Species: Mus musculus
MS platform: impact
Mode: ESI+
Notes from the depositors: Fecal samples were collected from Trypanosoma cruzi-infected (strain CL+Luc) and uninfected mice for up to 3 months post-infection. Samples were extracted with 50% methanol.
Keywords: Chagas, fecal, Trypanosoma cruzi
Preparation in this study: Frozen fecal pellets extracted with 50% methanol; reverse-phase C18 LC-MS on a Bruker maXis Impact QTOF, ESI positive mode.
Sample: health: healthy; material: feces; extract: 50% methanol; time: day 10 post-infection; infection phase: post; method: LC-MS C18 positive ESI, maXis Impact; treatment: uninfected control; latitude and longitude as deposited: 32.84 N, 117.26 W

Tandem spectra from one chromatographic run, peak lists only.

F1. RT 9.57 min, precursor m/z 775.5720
(117.0945,851)
(157.1252,421)
(175.1357,619)
(389.2512,879)
(447.2927,999)
(505.3341,960)
(563.3768,833)
(621.4195,700)
(679.4611,572)
(737.5009,512)

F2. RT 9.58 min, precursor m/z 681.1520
(117.0944,922)
(175.1353,773)
(389.2484,612)
(393.2098,619)
(447.2913,872)
(658.7690,636)
(678.1060,999)
(678.4405,970)
(678.7748,869)
(679.4497,616)

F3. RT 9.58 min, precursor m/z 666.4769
(117.0944,444)
(133.0880,241)
(175.1346,323)
(389.2473,282)
(447.2872,338)
(505.3319,245)
(663.4344,999)
(663.7655,719)
(664.1029,433)
(664.4377,281)

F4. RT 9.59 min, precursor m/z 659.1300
(87.0480,486)
(99.0832,488)
(108.0898,474)
(115.0785,517)
(117.0941,999)
(133.0891,573)
(157.1249,429)
(175.1359,725)
(389.2528,468)
(447.2932,478)

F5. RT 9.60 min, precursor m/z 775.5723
(117.0947,875)
(175.1360,637)
(233.1773,385)
(389.2520,807)
(447.2935,999)
(505.3360,873)
(563.3773,709)
(621.4182,735)
(679.4582,573)
(737.5024,552)

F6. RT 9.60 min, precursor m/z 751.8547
(99.0847,378)
(108.0888,396)
(115.0791,455)
(117.0944,999)
(137.1099,365)
(157.1256,448)
(175.1351,588)
(447.2930,452)
(505.3334,397)
(563.3754,341)

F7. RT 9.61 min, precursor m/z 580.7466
(87.0481,738)
(99.0838,519)
(117.0935,999)
(157.1262,488)
(175.1363,699)
(389.2520,796)
(405.2447,573)
(447.2905,778)
(463.2939,521)
(505.3359,720)

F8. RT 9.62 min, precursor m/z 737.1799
(87.0476,488)
(89.0640,440)
(99.0847,537)
(115.0780,561)
(117.0941,999)
(133.0886,725)
(157.1247,465)
(175.1350,713)
(682.7827,521)
(683.1188,423)

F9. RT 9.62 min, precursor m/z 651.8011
(117.0952,923)
(175.1350,470)
(389.2515,617)
(447.2929,610)
(454.2868,490)
(648.7540,957)
(649.0909,863)
(649.4255,999)
(649.9231,819)
(650.1744,774)

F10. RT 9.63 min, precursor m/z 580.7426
(87.0490,520)
(117.0934,969)
(175.1349,427)
(233.1773,457)
(313.2004,477)
(347.2036,555)
(389.2535,856)
(447.2925,999)
(505.3360,608)
(563.3705,668)

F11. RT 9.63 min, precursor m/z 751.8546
(99.0832,449)
(108.0892,575)
(117.0937,987)
(137.1099,456)
(157.1262,532)
(175.1356,999)
(233.1765,531)
(447.2943,447)
(621.4172,449)
(679.4597,498)

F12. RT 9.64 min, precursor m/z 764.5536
(117.0942,415)
(175.1355,242)
(438.2895,210)
(707.4698,193)
(707.8082,209)
(760.8331,519)
(761.1641,917)
(761.4988,999)
(761.8336,364)
(762.1658,204)

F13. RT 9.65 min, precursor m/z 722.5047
(99.0828,596)
(115.0778,662)
(117.0934,999)
(133.0899,933)
(157.1257,631)
(175.1349,656)
(233.1775,547)
(667.4554,537)
(668.1014,606)
(719.4606,640)

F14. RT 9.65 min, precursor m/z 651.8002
(117.0943,999)
(133.0887,701)
(175.1360,696)
(389.2527,894)
(447.2940,853)
(454.2851,630)
(505.3362,696)
(648.7558,629)
(649.4276,740)
(650.1709,643)

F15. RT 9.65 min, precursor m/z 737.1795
(99.0843,582)
(115.0775,609)
(117.0947,999)
(133.0891,632)
(175.1355,527)
(177.1153,476)
(233.1776,690)
(683.4443,530)
(722.1409,670)
(735.4896,502)

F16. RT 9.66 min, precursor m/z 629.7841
(108.0892,194)
(115.0785,172)
(117.0939,303)
(175.1353,205)
(389.2509,214)
(447.2927,212)
(626.6765,195)
(626.9265,260)
(627.9076,614)
(628.1592,999)

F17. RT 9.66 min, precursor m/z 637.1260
(117.0945,999)
(175.1349,618)
(389.2504,719)
(432.2703,577)
(447.2922,911)
(461.2926,565)
(490.3140,466)
(634.0820,695)
(634.4146,831)
(634.7510,654)

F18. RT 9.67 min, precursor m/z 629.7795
(108.0899,293)
(117.0948,481)
(157.1249,280)
(175.1361,385)
(389.2531,366)
(447.2928,381)
(505.3329,388)
(626.6736,329)
(627.9086,684)
(628.1587,999)

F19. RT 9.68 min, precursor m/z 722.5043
(99.0836,547)
(108.0889,551)
(115.0785,664)
(117.0944,877)
(133.0891,882)
(157.1262,678)
(175.1365,999)
(177.1143,571)
(668.1027,796)
(668.4365,615)

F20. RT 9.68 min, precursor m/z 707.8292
(87.0478,498)
(99.0838,447)
(115.0793,624)
(117.0935,999)
(133.0878,702)
(157.1241,623)
(175.1352,605)
(177.1149,557)
(233.1765,463)
(653.4208,455)

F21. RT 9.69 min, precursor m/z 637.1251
(117.0945,877)
(175.1364,694)
(389.2530,999)
(403.2505,665)
(432.2744,579)
(447.2923,987)
(461.2931,698)
(505.3378,590)
(634.0815,800)
(634.4167,699)

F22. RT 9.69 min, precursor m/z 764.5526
(117.0941,205)
(707.4716,739)
(707.8059,999)
(708.1423,539)
(708.4768,223)
(737.5038,165)
(760.8304,310)
(761.1646,679)
(761.4993,505)
(761.8331,203)

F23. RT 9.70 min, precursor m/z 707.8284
(87.0488,360)
(99.0846,343)
(108.0892,333)
(115.0793,482)
(117.0948,999)
(133.0894,708)
(157.1256,531)
(175.1362,523)
(505.3302,346)
(692.7946,381)

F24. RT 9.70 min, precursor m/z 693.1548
(87.0477,507)
(115.0789,736)
(117.0949,999)
(133.0899,541)
(157.1251,775)
(175.1355,847)
(233.1779,504)
(690.4623,738)
(690.9702,522)
(691.4761,848)

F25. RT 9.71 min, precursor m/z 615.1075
(87.0491,436)
(115.0791,456)
(117.0938,999)
(157.1257,397)
(175.1364,699)
(233.1776,362)
(389.2509,452)
(391.2310,527)
(447.2935,589)
(505.3367,505)

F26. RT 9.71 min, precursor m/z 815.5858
(117.0946,190)
(175.1362,153)
(447.2960,165)
(505.3354,166)
(563.3789,137)
(621.4213,166)
(812.8928,728)
(813.2280,999)
(813.5626,733)
(813.8965,452)

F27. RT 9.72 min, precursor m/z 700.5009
(117.0946,458)
(133.0900,321)
(175.1349,338)
(644.0988,512)
(644.4333,618)
(644.7660,506)
(697.4543,936)
(697.7908,999)
(698.1285,726)
(698.4575,526)

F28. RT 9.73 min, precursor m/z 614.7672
(87.0481,544)
(108.0890,593)
(115.0788,533)
(117.0943,999)
(175.1352,776)
(389.2522,667)
(391.2343,552)
(447.2931,980)
(449.2696,568)
(505.3335,665)

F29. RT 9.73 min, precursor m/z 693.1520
(87.0480,474)
(89.0637,492)
(99.0838,482)
(115.0792,373)
(117.0941,999)
(133.0893,487)
(157.1260,481)
(175.1356,841)
(419.2608,369)
(691.4677,431)

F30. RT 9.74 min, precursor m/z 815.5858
(117.0944,225)
(175.1357,166)
(447.2941,187)
(505.3351,222)
(563.3746,174)
(621.4194,201)
(812.8929,698)
(813.2270,999)
(813.5612,817)
(813.8948,406)
